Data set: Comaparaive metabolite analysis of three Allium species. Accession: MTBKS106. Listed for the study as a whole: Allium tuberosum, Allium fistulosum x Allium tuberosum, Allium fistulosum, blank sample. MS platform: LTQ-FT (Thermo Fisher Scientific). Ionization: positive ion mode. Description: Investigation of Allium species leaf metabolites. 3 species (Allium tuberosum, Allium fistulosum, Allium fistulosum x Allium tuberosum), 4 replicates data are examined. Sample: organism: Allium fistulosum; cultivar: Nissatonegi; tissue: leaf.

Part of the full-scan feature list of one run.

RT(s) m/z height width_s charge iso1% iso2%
2231 1015.548 3.4e5 12 1 52 17
2231 576.264 3.0e5 12 2 64 -
2231 723.432 1.4e5 12 1 38 -
2231 869.490 1.1e5 12 1 59 -
2231 1032.575 1.1e5 12 1 72 -
2233 1115.472 1.1e5 12 1 48 -
2235 235.181 3.6e5 8 - - -
2244 235.180 3.9e5 22 - - -
2265 235.180 3.9e5 37 - - -
2275 316.093 1.3e5 57 - - -
2289 379.038 8.7e4 810 - - -
2292 235.181 3.6e5 8 - - -
2308 235.180 4.6e5 10 - - -
2312 869.490 4.3e5 12 1 55 17
2312 235.181 4.2e5 27 - - -
2312 723.432 2.2e5 12 1 41 -
2312 503.235 1.7e5 12 2 51 -
2312 523.748 1.0e5 12 2 57 -
2322 599.410 4.4e5 16 1 36 7
2322 316.093 1.4e5 44 - - -
2327 237.044 8.8e4 21 - - -
2330 315.093 6.6e5 237 - - -
2333 378.036 3.7e5 9 - - -
2337 235.181 3.9e5 13 - - -
2341 316.093 1.4e5 29 - - -
2346 235.180 4.3e5 13 - - -
2348 478.293 1.6e5 9 1 26 -
2348 855.474 1.1e5 11 1 52 16
2350 615.405 9.4e4 15 1 36 -
2363 520.340 1.5e5 11 1 39 -
2368 235.181 4.0e5 7 - - -
2368 390.112 1.1e5 137 - - -
2368 379.038 9.8e4 121 - - -
2372 235.180 4.5e5 11 - - -
2379 235.181 4.3e5 9 - - -
2395 317.090 9.6e4 127 - - -
2397 235.180 4.2e5 33 - - -
2402 520.340 1.3e5 11 1 37 -
2417 317.090 9.5e4 21 - - -
2423 235.180 4.6e5 23 - - -
2440 315.093 7.8e5 60 - - -
2446 540.613 8.7e4 191 3 95 -
2448 415.211 1.8e5 12 1 41 -
2448 1023.487 1.6e5 12 1 58 27
2450 390.112 1.1e5 55 - - -
2455 515.322 1.1e5 11 1 21 -
2474 235.181 4.8e5 59 1 14 -
2476 609.291 1.2e5 463 - - -
2482 315.093 8.4e5 34 - - -
2485 317.090 1.1e5 69 - - -
2489 235.181 4.6e5 9 - - -
2493 599.410 5.9e5 12 1 35 6
2493 390.112 1.2e5 62 - - -
2501 235.181 4.1e5 9 1 18 -
2507 235.181 4.8e5 14 - - -
2510 235.180 4.7e5 15 - - -
2512 317.090 1.0e5 18 - - -
2520 315.093 8.8e5 49 - - -
2520 464.130 9.4e4 45 - - -
2533 316.093 2.0e5 196 1 10 -
2537 315.093 8.8e5 17 1 10 13
2539 463.131 3.5e5 211 - - -
2540 810.902 9.4e4 249 - - -
2546 599.410 9.8e4 11 1 41 -
2552 464.130 1.1e5 35 1 14 -
2559 235.180 5.2e5 8 1 16 -
2576 390.112 1.4e5 48 - - -
2579 583.415 1.7e6 13 1 50 9
2579 584.409 1.0e5 11 - - -
2582 583.398 8.8e4 16 - - -
2586 380.033 1.9e5 8 - - -
2587 235.181 4.9e5 15 - - -
2591 235.180 5.3e5 14 - - -
2603 235.181 5.6e5 23 - - -
2607 235.181 5.0e5 11 - - -
2607 390.112 1.4e5 37 - - -
2614 464.131 1.1e5 47 - - -
2620 390.112 1.5e5 41 - - -
2624 463.131 4.3e5 77 - - -
2630 235.181 6.0e5 14 1 14 -
2635 235.181 5.8e5 14 1 15 -
2635 1137.341 1.2e5 71 1 39 -
2635 1137.675 1.1e5 64 - - -
2637 1138.009 9.0e4 67 - - -
2647 235.181 4.8e5 10 - - -
2651 540.613 9.9e4 272 - - -
2657 464.131 1.2e5 34 - - -
2667 463.131 4.6e5 52 - - -
2671 236.184 9.3e4 65 - - -
2673 390.112 1.7e5 29 - - -
2673 391.109 9.6e4 69 - - -
2684 465.128 9.1e4 39 - - -
2686 463.131 4.5e5 9 - - -
2690 235.181 6.4e5 11 - - -
2692 390.112 1.6e5 12 - - -
2692 464.131 1.3e5 46 - - -
2694 235.181 6.5e5 27 - - -
2705 390.112 1.6e5 11 - - -
2707 810.400 1.0e5 543 - - -
2711 236.184 9.0e4 15 - - -
2718 235.181 5.7e5 8 1 17 -
2720 465.128 1.1e5 86 - - -
2722 235.181 6.5e5 17 1 15 -
2722 380.032 2.5e5 152 - - -
2724 389.112 5.6e5 379 1 33 -
2724 601.427 1.5e5 10 1 47 -
2724 464.131 1.5e5 17 - - -
2724 618.430 8.7e4 12 1 51 -
2726 380.034 2.4e5 12 - - -
2730 235.181 5.7e5 9 - - -
2743 1124.685 1.4e5 105 1 31 -
2748 1123.682 2.1e5 98 - - -
2750 236.185 1.0e5 11 - - -
2754 954.619 3.4e5 112 1 56 20
2754 391.109 1.1e5 41 - - -
2756 964.555 1.2e5 91 2 95 -
2761 235.181 7.6e5 40 - - -
2763 376.038 8.1e5 559 - - -
2768 379.040 1.3e5 13 - - -
2768 236.184 1.2e5 24 - - -
2770 380.033 2.9e5 42 1 3 -
2770 391.109 1.1e5 18 - - -
2774 939.600 1.8e5 87 1 22 -
2774 654.512 1.5e5 86 - - -
2776 937.593 9.8e5 86 - - -
2776 389.112 6.2e5 20 - - -
2778 775.538 1.4e6 87 1 51 13
2778 775.522 1.9e5 84 1 55 16
2778 937.569 1.4e5 82 1 56 -
2779 379.039 1.3e5 22 1 10 -
2779 465.128 1.1e5 62 - - -
2779 775.555 1.1e5 87 1 51 -
2781 938.596 5.5e5 86 - - -
2781 1118.730 1.3e5 69 1 72 -
2783 613.484 2.1e6 86 1 42 2
2783 614.477 1.7e5 82 1 20 -
2783 391.109 1.0e5 42 - - -
2788 235.181 6.5e5 7 1 13 -
2788 1132.745 1.0e5 87 - - -
2788 609.294 9.0e4 24 - - -
2790 615.491 1.8e5 84 - - -
2792 613.474 4.0e5 82 - - -
2792 968.636 1.7e5 35 1 52 -
2794 390.112 1.8e5 67 - - -
2796 1101.702 1.7e5 71 1 61 23
2798 613.495 1.9e5 86 - - -
2803 583.417 1.5e5 13 1 48 -
2808 376.039 9.7e5 75 - - -
2808 235.181 7.4e5 7 - - -
2808 380.033 3.0e5 9 - - -
2808 379.040 1.4e5 13 - - -
2812 235.181 6.6e5 27 - - -
2812 379.039 1.5e5 103 - - -
2816 380.033 2.7e5 24 - - -
2832 235.181 8.3e5 31 1 14 2
2836 236.184 1.1e5 19 - - -
2847 376.039 6.9e5 8 - - -
2855 554.177 2.0e5 65 - - -
2855 465.128 1.1e5 26 - - -
2866 235.181 6.5e5 7 - - -
2876 235.181 8.9e5 7 1 13 -
2876 376.038 8.3e5 65 1 1 -
2876 601.427 4.2e5 47 - - -
2881 602.430 1.8e5 48 1 21 -
2891 379.040 1.2e5 16 - - -
2898 236.184 1.2e5 13 - - -
2904 465.128 1.2e5 79 1 15 -
2905 380.033 2.4e5 25 - - -
2912 235.181 8.5e5 42 - - -
2912 376.039 8.1e5 9 - - -
2912 379.040 1.1e5 14 - - -
2921 380.034 2.5e5 13 - - -
2921 379.040 1.2e5 7 - - -
2931 609.292 1.3e5 120 - - -
2943 810.401 9.0e4 307 2 79 -
2951 235.181 7.9e5 7 - - -
2951 380.033 2.5e5 7 - - -
2954 463.132 6.5e5 349 1 26 18
2956 380.033 2.6e5 23 - - -
2956 236.184 1.2e5 7 - - -
2963 235.181 5.7e5 7 - - -
2972 236.185 1.1e5 10 - - -
2974 537.151 2.7e5 556 1 10 -
2975 236.184 1.1e5 30 - - -
2982 601.427 5.5e5 23 1 44 10
2982 380.033 2.8e5 13 - - -
2983 235.181 8.2e5 6 - - -
2983 599.412 1.6e5 38 1 25 65
2990 465.128 1.1e5 69 - - -
2995 236.185 1.2e5 9 - - -
3002 235.181 8.8e5 55 - - -
3002 611.170 1.2e5 410 1 48 -
3004 609.292 1.4e5 24 - - -
3008 380.033 2.7e5 34 1 19 -
3010 235.181 9.1e5 35 1 15 -
3024 236.184 1.3e5 18 1 11 -
3026 609.293 1.3e5 24 - - -
3030 601.427 1.5e5 27 1 45 -
3031 235.181 8.7e5 7 - - -
3031 376.033 1.0e5 15 - - -
